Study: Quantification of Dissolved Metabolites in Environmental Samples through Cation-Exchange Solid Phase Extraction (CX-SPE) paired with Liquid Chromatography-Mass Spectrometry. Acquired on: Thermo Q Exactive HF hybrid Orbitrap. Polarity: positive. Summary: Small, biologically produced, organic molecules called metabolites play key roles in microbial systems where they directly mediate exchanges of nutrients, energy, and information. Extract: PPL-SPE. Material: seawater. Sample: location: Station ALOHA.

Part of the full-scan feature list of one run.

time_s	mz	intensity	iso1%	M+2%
198	251.985	1.8e4	-	-
199	166.050	4.4e4	-	-
199	240.143	3.1e4	-	-
199	174.185	3.0e4	-	-
199	281.186	3.0e4	-	-
199	371.327	2.7e4	-	-
199	325.140	2.4e4	-	-
199	205.108	2.2e4	-	-
199	298.176	2.0e4	-	-
199	203.977	1.9e4	-	-
199	125.060	1.8e4	-	-
200	261.144	8.0e4	-	-
200	182.081	3.1e4	-	-
200	299.160	2.6e4	-	-
200	331.202	1.9e4	-	-
200	137.082	5.4e4	-	-
200	168.113	3.9e4	-	-
200	195.088	3.1e4	-	-
200	108.056	2.8e4	-	-
200	175.098	2.8e4	-	-
200	131.082	2.7e4	-	-
200	141.102	2.7e4	-	-
200	145.097	2.5e4	-	-
200	173.092	2.4e4	-	-
200	164.118	2.3e4	-	-
200	302.138	1.9e4	-	-
201	153.066	2.9e4	-	-
201	318.300	2.3e4	-	-
201	422.203	2.2e4	-	-
201	289.176	1.9e4	-	-
202	144.928	2.5e4	-	-
202	180.160	2.1e4	-	-
203	86.097	3.2e4	-	-
204	590.064	4.7e4	-	-
204	98.985	4.1e4	-	-
204	297.145	2.7e4	-	-
204	281.113	1.9e4	-	-
204	273.145	1.8e4	-	-
205	158.190	3.0e4	-	-
205	540.535	2.7e4	-	-
205	198.185	2.3e4	-	-
205	227.103	2.0e4	-	-
205	312.144	2.0e4	-	-
205	145.076	2.0e4	-	-
205	143.118	1.9e4	-	-
205	136.971	1.8e4	-	-
206	93.034	3.3e4	-	-
206	493.327	2.7e4	-	-
206	210.149	2.6e4	-	-
206	262.129	2.3e4	-	-
207	93.045	1.1e5	-	-
207	238.108	2.5e4	-	-
207	251.055	2.5e4	-	-
207	200.128	2.3e4	-	-
207	256.264	2.1e4	-	-
208	150.113	5.3e4	-	-
208	229.199	2.9e4	-	-
208	203.103	2.9e4	-	-
208	398.125	2.9e4	-	-
208	394.189	2.7e4	-	-
208	265.118	2.7e4	-	-
208	371.229	2.5e4	-	-
208	344.228	2.0e4	-	-
209	144.138	6.6e4	-	-
209	431.385	3.5e4	-	-
209	245.079	2.9e4	-	-
209	288.144	2.8e4	-	-
209	283.129	2.7e4	-	-
209	224.100	2.6e4	-	-
209	438.179	2.3e4	-	-
209	207.124	2.3e4	-	-
210	251.991	6.0e4	-	-
210	234.185	2.1e4	-	-
210	148.097	1.9e4	-	-
211	721.507	7.3e4	-	-
211	124.040	3.8e4	-	-
211	178.086	2.7e4	-	-
211	300.202	2.2e4	-	-
211	253.118	2.2e4	-	-
211	164.067	1.9e4	-	-
211	182.118	1.8e4	-	-
211	297.049	1.8e4	-	-
212	313.143	3.0e4	-	-
212	416.215	2.2e4	-	-
212	224.128	2.2e4	-	-
212	163.087	1.8e4	-	-
213	310.045	9.6e4	-	-
213	341.104	4.0e4	-	-
213	406.057	1.9e4	-	-
213	146.081	1.9e4	-	-
214	210.058	3.9e4	-	-
214	124.112	3.0e4	-	-
214	244.134	2.4e4	-	-
214	140.107	2.2e4	-	-
214	164.093	1.8e4	-	-
215	236.128	2.3e4	-	-
215	218.211	2.0e4	-	-
215	168.065	1.9e4	-	-
215	204.087	1.8e4	-	-
215	170.078	1.8e4	-	-
216	170.100	1.2e5	-	-
216	479.118	1.2e5	20	-
216	261.095	4.4e4	-	-
216	97.084	4.2e4	-	-
216	344.192	2.3e4	-	-
216	227.432	2.0e4	-	-
216	220.170	1.9e4	-	-
216	245.113	3.5e4	-	-
216	212.901	2.4e4	-	-
216	211.294	2.4e4	-	-
216	430.019	2.1e4	-	-
216	251.055	2.0e4	-	-
217	230.103	1.9e4	-	-
218	247.166	2.2e4	-	-
219	109.102	2.1e4	-	-
219	184.043	2.1e4	-	-
219	108.081	2.0e4	-	-
221	154.080	1.3e5	-	-
221	217.118	3.2e4	-	-
221	219.134	1.8e4	-	-
222	172.091	1.6e5	-	-
222	512.504	3.0e4	-	-
222	289.140	2.8e4	-	-
222	261.122	2.7e4	-	-
222	251.139	2.6e4	-	-
222	91.095	2.1e4	-	-
222	102.055	2.1e4	-	-
222	180.160	2.1e4	-	-
222	295.166	2.0e4	-	-
223	173.100	8.4e4	-	-
223	429.279	3.4e4	-	-
223	185.092	2.9e4	-	-
223	226.122	2.7e4	-	-
223	174.033	2.4e4	-	-
223	198.185	2.2e4	-	-
223	371.327	2.0e4	-	-
223	273.145	1.9e4	-	-
223	312.144	1.9e4	-	-
223	234.185	1.8e4	-	-
223	235.108	1.7e4	-	-
224	229.097	7.1e4	-	-
224	174.107	3.0e4	-	-
224	180.088	2.9e4	-	-
224	217.107	2.9e4	-	-
224	151.033	2.4e4	-	-
224	174.113	2.2e4	-	-
224	145.986	2.2e4	-	-
224	320.134	2.0e4	-	-
225	226.128	1.1e5	-	-
225	292.014	6.1e4	-	-
225	192.115	4.1e4	-	-
225	126.055	3.0e4	-	-
225	298.176	2.3e4	-	-
225	300.144	2.2e4	-	-
225	220.170	1.9e4	-	-
225	386.181	1.8e4	-	-
226	154.086	8.9e4	-	-
226	297.049	2.1e4	-	-
226	284.150	1.9e4	-	-
226	251.985	1.9e4	-	-
227	191.092	3.0e4	-	-
227	189.123	2.3e4	-	-
227	369.101	2.2e4	-	-
227	113.060	2.2e4	-	-
228	315.156	2.1e4	-	-
228	250.144	1.9e4	-	-
229	254.160	1.4e5	-	-
229	267.155	3.7e4	-	-
229	210.106	3.3e4	-	-
230	231.084	4.9e4	-	-
230	87.045	2.4e4	-	-
230	177.113	2.0e4	-	-
231	310.310	2.0e4	-	-
231	82.049	1.7e4	-	-
232	116.071	8.8e4	-	-
232	291.134	4.5e4	-	-
232	173.092	2.5e4	-	-
232	318.300	2.2e4	-	-
232	100.087	2.0e4	-	-
232	316.176	1.9e4	-	-
232	164.107	1.7e4	-	-
233	110.097	8.3e4	-	-
233	170.045	5.5e4	-	-
233	456.281	3.7e4	-	-
233	153.066	3.0e4	-	-
233	196.133	2.8e4	-	-
233	219.113	2.5e4	-	-
233	438.179	2.4e4	-	-
233	82.066	2.4e4	-	-
233	227.103	2.0e4	-	-
233	131.082	1.8e4	-	-
233	132.102	6.6e4	-	-
233	180.066	3.6e4	-	-
233	222.134	3.2e4	-	-
233	224.092	3.0e4	-	-
233	294.134	2.6e4	-	-
233	214.180	2.6e4	-	-
233	206.139	2.6e4	-	-
233	180.113	2.6e4	-	-
233	144.928	2.4e4	-	-
